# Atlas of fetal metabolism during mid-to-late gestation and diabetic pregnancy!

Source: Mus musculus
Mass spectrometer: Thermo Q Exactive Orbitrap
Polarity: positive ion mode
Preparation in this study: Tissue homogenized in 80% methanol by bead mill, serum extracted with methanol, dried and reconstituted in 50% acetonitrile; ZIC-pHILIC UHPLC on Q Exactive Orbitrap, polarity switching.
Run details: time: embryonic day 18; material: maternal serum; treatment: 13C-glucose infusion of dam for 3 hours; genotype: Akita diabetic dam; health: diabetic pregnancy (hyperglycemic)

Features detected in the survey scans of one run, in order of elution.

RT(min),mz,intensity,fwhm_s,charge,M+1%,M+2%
7.81,256.0569,4.0e5,14,-,-,-
7.81,227.1130,3.7e5,27,1,10,-
7.81,463.0963,3.4e5,15,-,-,-
7.81,991.1164,3.1e5,14,1,37,-
7.81,826.0974,3.0e5,12,-,-,-
7.81,618.1101,2.7e5,17,1,28,-
7.81,331.0699,2.5e5,21,-,-,-
7.81,172.0598,2.1e5,21,-,-,-
7.81,259.0669,1.5e5,12,-,-,-
7.81,374.1641,1.2e5,36,-,-,-
7.81,464.0804,1.1e5,17,-,-,-
7.81,527.1008,1.1e5,15,-,-,-
7.81,681.9028,6.7e4,17,-,-,-
7.81,302.0694,5.1e4,14,-,-,-
7.86,498.0575,4.0e5,17,-,-,-
7.86,293.1289,3.9e5,21,-,-,-
7.86,818.1097,3.9e5,15,2,64,-
7.86,623.1326,3.7e5,24,1,42,-
7.86,293.0594,3.6e5,18,-,-,-
7.86,339.0339,3.2e5,21,-,-,-
7.86,376.0629,3.0e5,21,-,-,-
7.86,82.7600,2.6e5,21,-,-,-
7.86,287.0535,2.5e5,21,-,-,-
7.86,193.0804,2.2e5,24,-,-,-
7.86,328.0805,2.0e5,17,-,-,-
7.86,308.0900,2.0e5,80,-,-,-
7.86,175.0708,1.9e5,27,-,-,-
7.86,291.0840,1.7e5,27,-,-,-
7.86,348.0694,1.7e5,18,-,-,-
7.86,393.0438,1.5e5,18,-,-,-
7.86,166.0254,1.4e5,18,-,-,-
7.86,391.1010,1.2e5,15,-,-,-
7.86,271.5692,1.2e5,27,-,-,-
7.86,440.0798,1.1e5,12,-,-,-
7.86,73.5643,1.1e5,15,-,-,-
7.86,279.0638,9.2e4,12,-,-,-
7.86,353.0474,8.8e4,15,-,-,-
7.86,195.0872,5.2e4,33,-,-,-
7.91,102.0541,3.8e5,15,-,-,-
7.91,203.1132,2.9e5,30,-,-,-
7.91,331.1269,2.4e5,21,-,-,-
7.91,175.0309,2.2e5,18,-,-,-
7.91,247.0915,1.8e5,30,-,-,-
7.91,71.7889,1.2e5,12,-,-,-
7.91,139.0174,1.1e5,21,-,-,-
7.91,140.0001,8.9e4,15,-,-,-
7.91,77.8008,6.8e4,12,-,-,-
7.91,252.1065,6.1e4,18,-,-,-
7.91,73.5243,5.1e4,18,-,-,-
7.91,97.9915,4.9e4,18,-,-,-
7.96,499.0575,3.3e5,24,-,-,-
7.96,293.0695,2.8e5,27,-,-,-
7.96,420.1079,2.6e5,24,1,28,-
7.96,323.0544,2.6e5,21,2,30,-
7.96,810.1212,2.3e5,15,2,97,-
7.96,607.1560,2.1e5,18,1,33,-
7.96,649.0949,2.1e5,18,-,-,-
7.96,334.0411,2.0e5,24,-,-,-
7.96,406.0749,1.8e5,18,-,-,-
7.96,315.0414,1.8e5,22,-,-,-
7.96,78.7657,1.6e5,22,-,-,-
7.96,374.1027,1.5e5,22,-,-,-
7.96,480.0841,1.4e5,15,2,50,-
7.96,76.0397,1.2e5,36,-,-,-
7.96,802.6323,1.2e5,22,2,88,-
7.96,332.0926,1.1e5,22,-,-,-
7.96,400.2426,9.5e4,71,-,-,-
7.96,283.2811,7.9e4,39,-,-,-
7.96,88.0383,6.8e4,18,-,-,-
7.96,219.1737,4.8e4,98,-,-,-
8.01,330.8883,3.1e5,9,-,-,-
8.01,337.0479,2.7e5,37,-,-,-
8.01,330.9713,2.6e5,15,-,-,-
8.01,637.1136,2.3e5,15,2,84,-
8.01,294.2356,1.3e5,28,-,-,-
8.01,256.1644,1.1e5,69,-,-,-
8.01,222.0786,1.1e5,28,-,-,-
8.01,276.1948,1.0e5,109,-,-,-
8.01,602.1308,9.0e4,30,-,-,-
8.01,146.0432,7.9e4,18,-,-,-
8.01,114.0549,7.2e4,25,-,-,-
8.01,429.9780,6.2e4,57,-,-,-
8.01,164.0913,6.0e4,28,-,-,-
8.01,150.0755,5.1e4,28,-,-,-
8.01,151.1113,4.0e4,95,-,-,-
8.06,314.9219,3.5e5,12,-,-,-
8.06,315.0005,3.5e5,22,-,-,-
8.06,168.0432,3.5e5,28,-,-,-
8.06,490.1614,2.2e5,19,-,-,-
8.06,506.1381,1.6e5,15,-,-,-
8.06,113.0709,1.4e5,28,-,-,-
8.06,315.1432,1.2e5,22,-,-,-
8.06,176.0420,1.2e5,25,-,-,-
8.06,314.9929,1.1e5,22,-,-,-
8.06,88.0389,6.9e4,28,-,-,-
8.06,220.0808,6.1e4,25,-,-,-
8.06,178.1028,5.2e4,25,-,-,-
8.06,177.1312,4.2e4,25,-,-,-
8.11,118.0610,3.5e5,31,-,-,-
8.11,384.1132,2.5e5,22,-,-,-
8.11,161.0826,2.2e5,28,-,-,-
8.11,293.0648,9.7e4,22,-,-,-
8.11,242.0141,6.8e4,19,-,-,-
8.11,314.1451,6.6e4,92,-,-,-
8.11,70.0649,6.1e4,19,-,-,-
8.11,135.1012,5.0e4,101,-,-,-
8.11,472.0076,4.1e4,47,-,-,-
8.11,100.0758,2.9e4,85,-,-,-
8.16,292.9583,3.8e5,25,-,-,-
8.16,334.0811,2.5e5,31,-,-,-
8.16,177.0994,1.8e5,28,-,-,-
8.16,176.1649,1.7e5,25,-,-,-
8.16,943.1841,1.6e5,25,1,84,59
8.16,371.0738,1.5e5,28,-,-,-
8.16,212.0625,1.1e5,42,-,-,-
8.16,363.0340,1.1e5,25,-,-,-
8.16,144.0651,9.4e4,33,-,-,-
8.16,176.0928,8.8e4,19,-,-,-
8.16,246.1440,6.7e4,18,-,-,-
8.16,433.3293,6.6e4,426,-,-,-
8.16,158.0443,5.1e4,28,-,-,-
8.16,177.1685,4.0e4,18,-,-,-
8.16,177.0800,3.8e4,15,-,-,-
8.16,186.1063,3.2e4,44,-,-,-
8.21,176.0787,1.4e5,22,-,-,-
8.21,293.1325,8.9e4,22,-,-,-
8.21,255.0459,8.7e4,22,-,-,-
8.21,351.1076,8.6e4,31,-,-,-
8.21,176.0384,8.2e4,28,-,-,-
8.21,172.1156,7.0e4,115,-,-,-
8.21,238.0914,5.6e4,28,-,-,-
8.21,188.0547,5.4e4,19,-,-,-
8.21,338.0496,4.9e4,25,-,-,-
8.21,257.0607,4.8e4,22,-,-,-
8.21,315.2234,4.7e4,41,-,-,-
8.27,359.0054,3.4e5,22,-,-,-
8.27,354.0102,3.1e5,22,-,-,-
8.27,145.0491,7.1e4,28,-,-,-
8.27,504.1839,6.6e4,28,-,-,-
8.27,669.0685,6.6e4,19,-,-,-
8.27,670.0701,5.3e4,12,-,-,-
8.27,651.1058,5.3e4,18,-,-,-
8.27,240.1415,5.1e4,103,-,-,-
8.27,671.0661,5.0e4,18,-,-,-
8.27,88.1123,4.6e4,18,-,-,-
8.27,161.0915,4.4e4,31,-,-,-
8.27,286.1020,4.3e4,9,-,-,-
8.27,473.0084,4.0e4,47,-,-,-
8.27,673.0638,3.8e4,12,-,-,-
8.27,299.3043,3.7e4,25,-,-,-
8.27,383.2159,3.5e4,44,-,-,-
8.27,487.0788,2.9e4,16,-,-,-
8.27,212.0533,2.9e4,15,-,-,-
8.27,526.1525,2.4e4,32,-,-,-
8.32,173.0205,2.9e5,25,-,-,-
8.32,212.0838,8.5e4,63,-,-,-
8.32,235.1016,8.3e4,25,-,-,-
8.32,245.1123,8.2e4,19,-,-,-
8.32,212.1033,6.8e4,60,-,-,-
8.32,387.1889,5.6e4,19,-,-,-
8.32,549.1502,4.9e4,25,-,-,-
8.32,315.2294,4.7e4,32,-,-,-
8.32,315.0929,4.3e4,32,-,-,-
8.32,163.0595,4.3e4,19,-,-,-
8.32,217.1063,4.2e4,79,-,-,-
8.32,178.0704,3.6e4,22,-,-,-
8.32,212.1079,3.5e4,35,-,-,-
8.32,115.0865,3.5e4,12,-,-,-
8.32,190.0469,3.4e4,19,-,-,-
8.32,212.1361,3.2e4,32,-,-,-
8.32,125.0707,3.2e4,76,-,-,-
8.32,176.0867,3.0e4,12,-,-,-
8.32,257.1488,3.0e4,32,-,-,-
8.32,315.1119,2.6e4,19,-,-,-
8.37,360.1484,3.7e5,44,1,18,-
8.37,236.0889,1.4e5,25,-,-,-
8.37,212.1253,1.1e5,32,-,-,-
8.37,212.1771,1.0e5,47,-,-,-
8.37,212.1050,9.4e4,48,-,-,-
8.37,214.0984,9.3e4,72,-,-,-
8.37,310.1120,8.6e4,22,-,-,-
8.37,212.0098,7.4e4,22,-,-,-
8.37,434.1851,5.2e4,19,-,-,-
8.37,189.0863,5.2e4,22,-,-,-
8.37,215.0935,5.1e4,85,-,-,-
8.37,134.0807,5.1e4,28,-,-,-
8.37,304.1490,3.6e4,25,-,-,-
8.37,523.0700,3.4e4,32,-,-,-
8.37,146.0808,2.8e4,32,-,-,-
8.37,212.0777,2.7e4,32,-,-,-
8.37,327.0067,2.4e4,29,-,-,-
8.37,192.1589,2.2e4,29,-,-,-
8.37,252.1433,2.0e4,32,-,-,-
8.37,228.2314,1.9e4,29,-,-,-
8.42,351.0108,3.7e5,22,1,13,13
8.42,195.0420,3.4e5,25,-,-,-
8.42,279.1280,1.8e5,25,-,-,-
8.42,235.0818,1.4e5,25,-,-,-
8.42,146.0266,1.1e5,32,-,-,-
8.42,205.0813,8.8e4,25,-,-,-
8.42,305.1443,8.8e4,25,1,30,-
8.42,663.0747,6.3e4,16,-,-,-
8.42,280.1315,6.1e4,19,-,-,-
8.42,235.0757,5.9e4,22,-,-,-
8.42,235.1149,5.7e4,22,-,-,-
8.42,241.1536,5.7e4,89,-,-,-
8.42,262.0368,4.8e4,22,-,-,-
8.42,428.0349,3.8e4,16,-,-,-
8.42,212.1143,3.6e4,32,-,-,-
8.42,281.1346,3.3e4,12,-,-,-
8.42,212.0716,3.1e4,13,-,-,-
8.47,471.0046,2.5e5,60,-,-,-
8.47,234.9972,1.7e5,25,-,-,-
8.47,326.1253,1.5e5,22,1,23,-
8.47,235.1340,1.1e5,19,-,-,-
8.47,343.1219,8.9e4,32,-,-,-
8.47,168.0287,7.8e4,19,-,-,-
8.47,172.0711,6.2e4,28,-,-,-
8.47,332.1550,6.1e4,19,-,-,-
8.47,325.1117,4.3e4,38,-,-,-
8.47,371.9961,2.9e4,19,-,-,-
8.47,196.0800,1.5e4,16,-,-,-
8.52,109.0761,1.6e5,22,1,15,-
8.52,212.0427,1.4e5,22,-,-,-
8.52,231.0967,9.8e4,22,-,-,-
8.52,555.0889,8.2e4,25,1,31,-
8.52,332.1452,7.2e4,19,-,-,-
8.52,264.0526,4.7e4,29,-,-,-
8.52,370.9976,3.6e4,19,-,-,-
8.52,212.0808,3.5e4,32,-,-,-
8.52,571.0665,3.4e4,22,-,-,-
8.52,210.0603,3.4e4,25,-,-,-
8.52,260.0520,3.3e4,19,-,-,-
8.52,589.0387,2.8e4,13,-,-,-
8.52,381.0776,1.8e4,13,-,-,-
8.58,176.0661,2.9e5,23,1,11,-
8.58,191.0657,2.0e5,23,-,-,-
8.58,257.0734,1.0e5,22,-,-,-
8.58,175.0821,7.9e4,26,-,-,-
8.58,255.0636,6.0e4,19,-,-,-
8.58,595.1852,3.6e4,16,-,-,-
8.58,257.1519,3.4e4,19,-,-,-
8.58,206.0658,3.3e4,44,-,-,-
8.58,309.0932,1.8e4,23,-,-,-
8.63,376.1430,2.3e5,26,-,-,-
8.63,263.0122,1.9e5,23,-,-,-
8.63,365.1039,1.3e5,26,-,-,-
8.63,314.9309,6.1e4,29,-,-,-
8.63,359.1169,6.1e4,19,-,-,-
8.63,314.1221,5.1e4,19,-,-,-
8.63,337.1516,4.3e4,26,-,-,-
8.63,669.2203,3.9e4,25,-,-,-
8.63,179.0544,3.4e4,16,-,-,-
8.63,277.1381,3.1e4,16,-,-,-
8.63,278.9861,2.9e4,16,-,-,-
8.63,428.1746,2.9e4,13,-,-,-
8.63,112.0869,2.6e4,35,-,-,-
8.63,74.0605,2.6e4,32,-,-,-
8.63,452.1169,2.6e4,16,-,-,-
8.69,371.1854,2.4e5,29,-,-,-
8.69,331.0522,2.3e5,35,1,11,-
8.69,296.0965,1.7e5,19,-,-,-
8.69,381.0987,1.5e5,19,1,17,-
8.69,393.1179,9.7e4,16,-,-,-
8.69,315.1568,9.3e4,32,-,-,-
8.69,323.1799,8.7e4,19,1,23,-
8.69,315.0188,7.4e4,32,-,-,-
8.69,122.0810,7.4e4,85,-,-,-
8.69,157.0797,6.5e4,44,-,-,-
8.69,212.1735,6.2e4,19,-,-,-
8.69,204.1337,5.3e4,13,-,-,-
8.69,329.0941,5.0e4,19,-,-,-
8.69,329.1997,3.8e4,16,-,-,-
8.69,430.1939,3.3e4,16,-,-,-
8.69,110.0713,3.3e4,41,-,-,-
8.69,255.0077,3.2e4,19,-,-,-
8.69,458.2248,2.8e4,16,-,-,-
8.69,291.1540,2.8e4,13,-,-,-
8.69,136.0965,2.7e4,16,-,-,-
8.69,228.1951,2.5e4,35,-,-,-
8.69,191.1384,2.4e4,13,-,-,-
8.69,284.1958,2.1e4,16,-,-,-
8.69,370.1822,2.1e4,13,-,-,-
8.69,393.0554,1.8e4,22,-,-,-
8.69,265.0079,1.7e4,13,-,-,-
8.74,400.1434,2.8e5,19,1,13,-
8.74,234.0763,2.2e5,26,-,-,-
8.74,321.1280,5.1e4,16,-,-,-
8.74,250.0498,4.8e4,19,-,-,-
8.74,223.0914,4.3e4,29,-,-,-
8.74,231.0603,3.9e4,13,-,-,-
8.74,262.1384,3.6e4,13,-,-,-
8.74,312.1745,3.6e4,13,-,-,-
8.74,374.1930,3.5e4,26,-,-,-
8.74,241.0472,3.0e4,13,-,-,-
8.74,339.0363,2.6e4,23,-,-,-
8.74,261.1073,2.6e4,23,-,-,-
8.74,212.0508,2.6e4,29,-,-,-
8.80,262.1023,1.5e5,19,-,-,-
8.80,527.1562,9.9e4,23,-,-,-
8.80,164.0078,4.4e4,13,-,-,-
8.85,263.0864,3.6e5,29,1,8,-
8.85,142.0260,3.0e5,22,-,-,-
8.85,276.1545,2.5e5,19,-,-,-
8.85,293.1450,1.2e5,22,-,-,-
8.85,221.0763,6.6e4,19,-,-,-
8.90,522.2009,3.6e5,26,1,21,-
8.90,219.1332,8.4e4,19,-,-,-
8.90,429.0200,8.2e4,41,-,-,-
8.90,526.9967,6.7e4,35,-,-,-
8.90,90.0916,3.5e4,51,-,-,-
8.90,245.0560,3.2e4,19,-,-,-
8.90,527.9544,2.9e4,41,-,-,-
8.95,307.1123,3.4e5,29,1,13,-
8.95,293.0475,2.6e5,26,-,-,-
8.95,176.9610,1.0e5,41,-,-,-
8.95,248.0867,6.5e4,23,-,-,-
8.95,350.1542,6.5e4,23,-,-,-
8.95,335.0729,5.1e4,13,-,-,-
8.95,193.9875,4.1e4,35,-,-,-
8.95,154.0439,2.8e4,76,-,-,-
8.95,166.1433,2.5e4,39,-,-,-
9.01,433.8854,3.3e5,23,-,-,-
9.01,196.9605,2.2e5,16,-,-,-
9.01,438.8407,2.2e5,26,-,-,-
9.01,198.0967,1.9e5,26,-,-,-
9.01,102.0542,1.2e5,35,-,-,-
9.01,531.8619,1.2e5,19,-,-,-
9.01,98.9844,1.1e5,16,-,-,-
9.01,403.0824,1.1e5,19,-,-,-
9.01,514.8354,9.0e4,22,-,-,-
9.01,218.9422,8.0e4,22,-,-,-
9.01,116.0107,7.7e4,16,-,-,-
9.01,400.8992,7.0e4,19,-,-,-
9.01,469.1037,6.7e4,13,-,-,-
9.01,212.0634,5.8e4,23,-,-,-
9.01,654.7670,5.1e4,22,-,-,-
9.01,414.8953,5.0e4,19,-,-,-
9.01,140.0104,3.5e4,13,-,-,-
9.01,144.9817,2.6e4,54,-,-,-
9.01,188.1278,2.3e4,70,-,-,-
9.06,360.1275,3.7e5,19,1,27,15
9.06,178.0163,6.5e4,22,-,-,-
9.06,363.1373,5.8e4,16,-,-,-
9.06,366.1479,5.4e4,16,-,-,-
9.06,120.9660,5.3e4,22,-,-,-
9.06,629.8381,4.7e4,19,-,-,-
9.06,536.8172,3.7e4,19,-,-,-
9.11,146.0444,3.0e5,19,-,-,-
9.11,74.0969,2.0e5,22,-,-,-
9.11,414.8826,1.6e5,29,-,-,-
9.11,353.9191,1.3e5,32,-,-,-
9.11,280.0479,1.1e5,25,-,-,-
9.11,293.1689,8.1e4,23,-,-,-
9.11,628.0102,4.1e4,29,-,-,-
9.11,822.9810,3.9e4,32,-,-,-
9.11,179.0631,2.8e4,73,-,-,-
9.17,214.0315,2.7e5,22,-,-,-
9.17,336.8924,1.4e5,29,-,-,-
9.17,256.9270,1.1e5,32,-,-,-
9.17,365.1540,7.0e4,16,-,-,-
9.17,198.0755,5.1e4,16,-,-,-
9.22,353.1327,1.1e5,22,1,24,-
9.22,131.1176,9.9e4,25,-,-,-
9.22,358.8750,8.1e4,32,-,-,-
9.22,338.9001,5.2e4,32,-,-,-
9.22,608.9956,5.0e4,35,-,-,-
9.22,172.1520,3.8e4,85,-,-,-
9.22,234.1327,3.6e4,85,-,-,-
9.22,273.9536,3.6e4,32,-,-,-
9.22,415.0414,3.0e4,32,-,-,-
9.27,293.0389,4.0e5,22,1,11,-
9.27,511.0193,2.8e5,38,1,25,12
9.27,278.9092,7.2e4,19,-,-,-
9.27,205.1542,6.9e4,16,-,-,-
9.27,149.1168,6.6e4,118,-,-,-
9.27,142.9476,5.8e4,25,-,-,-
9.27,293.0555,5.5e4,22,-,-,-
9.27,240.9244,5.3e4,25,-,-,-
9.27,728.9542,4.3e4,16,-,-,-
9.27,530.0344,3.7e4,32,-,-,-
9.27,169.1219,2.7e4,16,-,-,-
9.27,349.0062,2.6e4,16,-,-,-
9.27,205.0853,2.3e4,16,-,-,-
9.32,315.1844,2.7e5,19,-,-,-
9.32,301.1688,7.4e4,22,-,-,-
9.32,340.1807,7.2e4,16,-,-,-
9.32,198.9429,3.7e4,12,-,-,-
9.32,777.4243,3.6e4,32,-,-,-
9.32,650.9516,3.5e4,16,-,-,-
9.32,342.1878,2.9e4,13,-,-,-
9.32,195.1221,2.7e4,22,-,-,-
9.38,413.0426,3.8e5,41,1,20,-
9.38,343.1903,3.2e5,19,-,-,-
9.38,295.1487,1.9e5,22,1,24,-
9.38,234.0764,1.2e5,25,-,-,-
9.38,291.1288,1.2e5,13,-,-,-
9.38,435.0242,7.7e4,13,-,-,-
9.38,312.1739,5.3e4,16,-,-,-
9.38,432.0579,3.8e4,41,-,-,-
